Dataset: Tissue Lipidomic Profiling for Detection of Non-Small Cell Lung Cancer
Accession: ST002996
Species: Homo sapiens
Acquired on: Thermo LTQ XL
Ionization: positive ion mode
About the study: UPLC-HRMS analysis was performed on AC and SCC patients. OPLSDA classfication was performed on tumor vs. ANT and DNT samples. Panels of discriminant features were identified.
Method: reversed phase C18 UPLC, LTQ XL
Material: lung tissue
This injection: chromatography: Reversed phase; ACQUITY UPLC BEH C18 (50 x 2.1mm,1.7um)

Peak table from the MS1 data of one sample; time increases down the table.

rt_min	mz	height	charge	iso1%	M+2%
1.33	533.4318	2.6e4	-	-	-
1.33	105.0422	2.0e4	-	-	-
1.33	617.5988	1.8e4	1	54	-
1.33	263.2383	1.6e4	-	-	-
1.33	619.5006	1.4e4	1	28	-
1.33	330.3010	1.1e4	-	-	-
1.33	200.1653	1.0e4	-	-	-
1.33	350.3275	8.7e3	-	-	-
1.33	661.5462	8.2e3	-	-	-
1.33	394.3534	7.9e3	-	-	-
1.33	597.5199	6.9e3	-	-	-
1.33	581.5019	6.9e3	-	-	-
1.33	442.3475	6.6e3	-	-	-
1.33	504.4057	4.9e3	-	-	-
1.33	216.1601	4.9e3	-	-	-
1.33	364.2165	4.7e3	-	-	-
1.37	601.3366	5.5e4	1	21	-
1.37	482.3617	5.4e4	-	-	-
1.37	618.3629	5.3e4	1	18	-
1.37	583.3251	3.0e4	1	18	-
1.37	510.3560	2.3e4	1	19	-
1.37	585.2718	5.7e3	-	-	-
1.42	464.3149	5.5e4	1	9	-
1.42	526.3153	3.1e4	1	15	-
1.42	430.3898	2.6e4	1	18	-
1.42	508.3770	2.3e4	-	-	-
1.42	314.3430	1.2e4	-	-	-
1.46	184.0740	2.8e4	-	-	-
1.46	177.0344	2.8e4	-	-	-
1.46	300.2910	2.4e4	-	-	-
1.46	376.3198	2.2e4	1	14	-
1.46	228.1506	1.8e4	-	-	-
1.46	162.1130	1.3e4	-	-	-
1.46	336.3273	1.3e4	-	-	-
1.46	167.0134	7.6e3	-	-	-
1.46	357.3121	5.7e3	-	-	-
1.50	270.3169	1.2e4	-	-	-
1.55	273.2914	3.8e4	-	-	-
1.55	480.4058	3.5e4	1	24	-
1.55	561.5371	3.1e4	-	-	-
